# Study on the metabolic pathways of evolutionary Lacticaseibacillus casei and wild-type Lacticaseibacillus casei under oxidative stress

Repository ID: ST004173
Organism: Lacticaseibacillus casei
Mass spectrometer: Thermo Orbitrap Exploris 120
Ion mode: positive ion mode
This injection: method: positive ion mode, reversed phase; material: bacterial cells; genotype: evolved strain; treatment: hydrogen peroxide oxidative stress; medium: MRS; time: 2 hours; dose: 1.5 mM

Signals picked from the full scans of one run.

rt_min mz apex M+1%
2.95 288.1920 2.6e6 -
2.95 371.1988 2.6e6 -
2.96 810.3635 7.4e6 49
2.96 302.1710 6.2e6 12
2.96 714.3433 5.1e6 36
2.96 466.5724 4.9e6 71
2.96 769.8573 4.8e6 84
2.96 510.1835 3.4e6 -
2.96 463.2205 2.9e6 70
2.96 385.2203 2.8e6 -
2.96 657.9702 2.6e6 82
2.96 380.1944 2.5e6 -
2.96 481.5740 2.3e6 66
2.96 208.6471 2.3e6 -
2.96 519.2287 1.4e7 25
2.96 399.1932 5.7e6 34
2.96 622.8072 5.2e6 63
2.96 575.2668 3.1e6 67
2.96 915.4257 2.4e6 97
2.96 357.6748 2.2e6 -
2.96 510.9040 2.2e6 132
2.97 514.2442 7.3e6 49
2.97 271.1766 1.4e7 28
2.97 524.7811 1.1e7 61
2.97 679.3534 8.2e6 27
2.97 290.1712 6.7e6 14
2.97 626.3150 6.3e6 -
2.97 375.1876 4.6e6 -
2.97 578.2492 3.7e6 30
2.97 497.2730 2.3e6 -
2.97 516.7645 2.3e6 54
2.97 761.8421 2.2e6 88
2.97 782.8653 2.1e6 -
2.97 767.3698 5.6e6 41
2.97 418.2011 4.5e6 48
2.97 599.7952 3.8e6 76
2.97 835.3969 2.4e6 47
2.97 528.7726 2.2e6 -
2.97 630.2726 2.2e6 -
2.98 332.2183 1.2e7 17
2.98 588.2999 8.1e6 29
2.98 546.2601 3.5e6 52
2.98 531.9379 3.4e6 90
2.98 330.1656 3.3e6 -
2.98 266.1604 3.1e6 -
2.98 530.5980 3.0e6 67
2.98 528.2795 2.8e6 -
2.98 642.3068 2.4e6 47
2.98 556.3088 2.3e6 -
2.98 180.1364 2.2e6 -
2.98 677.3381 2.2e6 -
2.98 263.6347 9.3e6 20
2.98 339.6641 8.7e6 30
2.98 511.7728 7.2e6 42
2.98 401.2033 7.1e6 15
2.98 317.1824 4.0e6 -
2.98 448.1834 3.8e6 -
2.98 368.1750 3.6e6 37
2.98 456.2315 3.5e6 -
2.98 315.1816 2.7e6 -
2.98 572.2673 2.7e6 -
2.98 244.6575 2.6e6 -
2.98 654.8134 2.4e6 -
2.98 348.6695 2.0e6 -
2.99 744.6902 1.3e7 126
2.99 519.2421 1.1e7 23
2.99 213.1234 6.3e6 -
2.99 600.6040 4.0e6 72
2.99 655.3083 3.4e6 53
2.99 610.7856 3.2e6 73
2.99 833.3711 2.9e6 -
2.99 298.6796 2.8e6 -
2.99 415.2107 2.3e6 -
2.99 566.2938 2.1e6 -
2.99 634.3220 8.4e6 68
2.99 710.3484 5.5e6 37
2.99 250.1368 4.9e6 27
2.99 511.7489 3.3e6 -
2.99 266.1482 2.6e6 -
2.99 320.1820 2.4e6 -
2.99 387.2715 2.2e6 -
2.99 398.6901 2.2e6 -
3.00 461.7172 1.0e7 47
3.00 712.3640 6.6e6 33
3.00 485.3589 6.1e6 27
3.00 360.2132 5.5e6 -
3.00 371.2289 4.7e6 -
3.00 440.2517 3.8e6 -
3.00 922.4283 3.2e6 55
3.00 281.1557 3.0e6 -
3.00 641.8059 2.7e6 -
3.00 389.2035 2.6e6 -
3.00 784.8550 2.5e6 -
3.00 793.3812 2.4e6 77
3.00 387.1693 2.3e6 -
3.00 302.1964 1.4e7 17
3.00 611.6265 8.7e6 68
3.00 338.1455 6.2e6 33
3.00 756.3538 4.9e6 -
3.00 219.1288 4.0e6 -
3.00 399.2354 3.8e6 -
3.00 308.1710 3.2e6 52
3.00 596.3061 2.7e6 62
3.00 487.2319 2.6e6 -
3.00 684.3066 2.2e6 91
3.01 549.2465 1.3e7 79
3.01 728.8372 8.2e6 72
3.01 440.2358 5.1e6 65
3.01 823.3643 4.4e6 76
3.01 564.2782 3.0e6 -
3.01 378.5334 2.9e6 85
3.01 249.6736 2.9e6 -
3.01 432.2091 2.7e6 -
3.01 300.2018 2.4e6 -
3.01 299.6998 2.3e6 -
3.01 833.8713 2.1e6 -
3.01 454.7516 2.0e6 -
3.01 634.2945 9.7e6 112
3.01 363.7114 9.1e6 45
3.01 357.2136 6.0e6 -
3.01 267.4815 3.3e6 50
3.01 649.8200 3.3e6 -
3.01 324.1631 3.2e6 -
3.01 484.7442 3.2e6 45
3.01 661.8255 3.1e6 85
3.01 438.2445 2.6e6 -
3.01 481.2459 2.4e6 65
3.02 302.1442 9.5e6 28
3.02 453.7197 8.5e6 53
3.02 302.2076 4.4e6 -
3.02 800.3809 4.0e6 44
3.02 798.8595 3.6e6 96
3.02 538.2865 3.4e6 70
3.02 906.4335 3.3e6 60
3.02 938.4226 3.2e6 67
3.02 315.6949 3.0e6 -
3.02 650.9777 2.4e6 143
3.02 690.3352 2.2e6 -
3.02 343.1852 2.1e6 -
3.02 603.2814 1.4e7 29
3.02 285.1348 1.4e7 20
3.02 469.7147 1.3e7 52
3.02 736.3641 1.1e7 39
3.02 368.6853 6.1e6 39
3.02 433.5487 6.0e6 74
3.02 390.6926 6.0e6 37
3.02 593.7803 2.9e6 79
3.02 414.2038 2.5e6 -
3.02 287.6817 2.2e6 -
3.03 304.1769 1.3e7 14
3.03 242.1864 7.4e6 -
3.03 304.1507 6.2e6 -
3.03 448.2025 5.6e6 47
3.03 456.2815 4.2e6 -
3.03 811.3955 3.6e6 42
3.03 776.8644 3.1e6 -
3.03 539.7435 2.9e6 40
3.03 359.2293 2.8e6 -
3.03 720.8404 2.7e6 74
3.03 686.8349 2.7e6 103
3.03 867.4112 2.6e6 82
3.03 617.3227 2.6e6 48
3.03 205.0972 2.5e6 -
3.03 568.9401 2.5e6 -
3.03 635.2985 2.5e6 -
3.03 570.2893 2.2e6 -
3.03 824.4003 2.2e6 -
3.03 473.2480 9.1e6 53
3.03 650.2884 6.7e6 -
3.03 478.2508 6.3e6 52
3.03 222.6263 6.1e6 -
3.03 233.1444 4.7e6 24
3.03 387.2243 3.7e6 -
3.03 756.8475 3.6e6 35
3.03 617.2778 3.5e6 53
3.03 277.1183 3.2e6 -
3.03 650.3210 2.8e6 -
3.03 357.1959 2.6e6 -
3.03 668.9851 2.5e6 182
3.03 612.8079 2.1e6 -
3.04 618.3254 1.6e7 36
3.04 783.4366 8.6e6 36
3.04 424.1715 4.1e6 -
3.04 435.2282 3.6e6 50
3.04 473.2271 3.1e6 -
3.04 318.1300 2.1e6 -
3.04 895.3964 2.0e6 -
3.04 655.3232 5.5e6 72
3.04 420.7327 4.6e6 48
3.04 508.2573 4.5e6 51
3.04 759.3699 3.6e6 127
3.04 839.8890 2.6e6 75
3.04 606.2982 2.0e6 -
3.04 911.3887 8.8e6 80
3.04 618.7786 8.3e6 70
3.04 753.8454 6.9e6 80
3.04 317.6817 6.3e6 46
3.04 215.1391 5.9e6 -
3.04 631.3184 5.0e6 71
3.04 853.4535 4.2e6 48
